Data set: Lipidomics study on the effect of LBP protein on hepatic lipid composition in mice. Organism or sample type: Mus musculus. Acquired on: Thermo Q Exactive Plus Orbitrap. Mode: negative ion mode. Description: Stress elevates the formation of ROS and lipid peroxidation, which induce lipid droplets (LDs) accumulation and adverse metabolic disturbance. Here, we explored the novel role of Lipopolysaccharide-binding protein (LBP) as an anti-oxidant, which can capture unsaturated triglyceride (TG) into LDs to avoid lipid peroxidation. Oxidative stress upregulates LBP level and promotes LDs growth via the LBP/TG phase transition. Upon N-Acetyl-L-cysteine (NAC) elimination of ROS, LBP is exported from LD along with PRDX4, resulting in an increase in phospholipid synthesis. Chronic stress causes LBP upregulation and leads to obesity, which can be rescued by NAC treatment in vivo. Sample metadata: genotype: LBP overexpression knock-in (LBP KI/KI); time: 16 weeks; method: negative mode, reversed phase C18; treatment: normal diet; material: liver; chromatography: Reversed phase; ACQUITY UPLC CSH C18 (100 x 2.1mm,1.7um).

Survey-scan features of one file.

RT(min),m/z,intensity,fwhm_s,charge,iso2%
17.21,324.8480,4.6e4,57,-,-
17.21,253.1791,4.1e4,41,-,-
17.21,415.1064,3.9e4,26,-,-
17.23,562.1455,6.7e4,87,-,-
17.23,459.8812,4.8e4,53,-,-
17.23,588.8212,4.7e4,43,-,-
17.25,636.8237,4.9e4,26,-,-
17.28,921.7072,6.3e4,23,-,-
17.28,570.8339,5.2e4,140,-,-
17.30,526.8508,4.4e4,26,-,-
17.30,404.8938,3.7e4,15,-,-
17.32,299.9584,6.3e4,118,-,-
17.34,379.7068,5.7e4,42,-,-
17.34,283.2258,4.5e4,73,-,-
17.34,527.0652,4.4e4,39,-,-
17.34,564.1428,3.7e4,76,-,-
17.34,431.2257,3.7e4,49,-,-
17.37,377.7079,8.2e4,23,-,-
17.37,987.7856,4.8e4,43,-,-
17.37,269.1376,4.1e4,35,-,-
17.39,356.8435,3.7e4,12,-,-
17.44,374.8305,4.3e4,42,-,-
17.48,919.7050,1.5e5,22,1,-
17.48,375.7113,1.3e5,26,-,-
17.48,422.8339,4.2e4,32,-,-
17.48,1092.2980,3.8e4,67,-,-
17.48,270.7988,3.7e4,76,-,-
17.51,490.8206,4.4e4,37,-,-
17.51,394.8500,4.3e4,47,-,-
17.51,456.8103,4.1e4,71,-,-
17.51,331.1740,3.9e4,65,-,-
17.53,988.7876,3.7e4,45,-,-
17.55,499.3257,4.8e4,99,-,-
17.55,561.8368,4.1e4,9,-,-
17.57,366.8722,6.6e4,56,-,-
17.57,484.8308,5.5e4,15,-,-
17.59,405.2650,4.3e4,23,-,-
17.59,379.0801,3.7e4,46,-,-
17.68,433.8335,4.0e4,68,-,-
17.68,283.1530,4.0e4,33,-,-
17.71,413.8862,4.4e4,101,-,-
17.71,391.8939,4.2e4,50,-,-
17.71,579.2380,4.1e4,38,-,-
17.73,216.0048,1.6e5,22,-,-
17.73,355.7031,5.6e4,39,-,-
17.73,827.3862,5.0e4,74,-,-
17.75,210.9480,3.9e4,16,-,-
17.80,318.9349,4.6e4,37,-,-
17.84,260.7700,2.8e5,211,-,-
17.87,215.0176,1.6e5,94,-,-
17.87,253.8075,5.8e4,24,-,-
17.87,310.2082,3.8e4,11,-,-
17.89,266.7624,8.9e4,102,-,-
17.89,262.1359,4.5e4,256,-,-
17.89,324.2520,3.8e4,20,-,-
17.91,415.8333,4.6e4,30,-,-
17.93,552.1166,9.7e4,87,-,-
17.93,200.9382,4.4e4,157,-,-
17.96,315.8311,7.4e4,78,-,-
17.96,317.8290,6.7e4,105,-,-
17.96,458.3174,3.8e4,54,-,-
17.98,265.8490,6.8e4,86,-,-
17.98,223.8374,4.7e4,75,-,-
17.98,587.2363,4.3e4,36,-,-
18.00,204.9386,1.4e5,270,-,-
18.00,286.8596,6.7e4,45,-,-
18.00,459.0785,4.6e4,123,-,-
18.00,405.2649,4.3e4,18,-,-
18.02,206.9406,6.7e4,252,-,-
18.02,310.9031,4.2e4,97,-,-
18.07,267.8460,5.1e4,116,-,-
18.07,292.0426,4.3e4,36,-,-
18.07,313.8784,3.8e4,52,-,-
18.07,985.6299,3.8e4,19,-,-
18.09,217.9965,4.4e4,67,-,-
18.09,404.8936,4.3e4,60,-,-
18.11,205.0237,4.9e4,246,-,-
18.14,284.1928,4.1e4,91,-,-
18.16,554.1134,8.2e4,76,-,-
18.16,241.1790,5.8e4,264,-,-
18.16,1101.8697,5.1e4,27,-,-
18.18,459.3238,2.5e5,233,-,-
18.18,264.7647,2.2e5,193,-,-
18.18,358.6980,8.4e4,69,-,-
18.18,496.7516,4.7e4,41,-,-
18.21,301.5437,5.6e4,27,-,-
18.21,259.1167,3.7e4,21,-,-
18.23,495.3002,5.3e4,167,-,-
18.25,499.3262,3.8e4,36,-,-
18.25,1102.8724,3.8e4,25,-,-
18.27,256.2343,4.3e4,56,-,-
18.30,700.4773,6.5e4,143,-,-
18.30,342.0050,4.3e4,55,-,-
18.30,265.1543,4.1e4,27,-,-
18.32,522.1918,1.2e5,173,-,-
18.32,301.5402,5.8e4,12,-,-
18.32,590.1796,5.2e4,44,-,-
18.32,408.8874,4.0e4,55,-,-
18.34,349.7523,5.2e4,86,-,-
18.34,381.9561,4.3e4,82,-,-
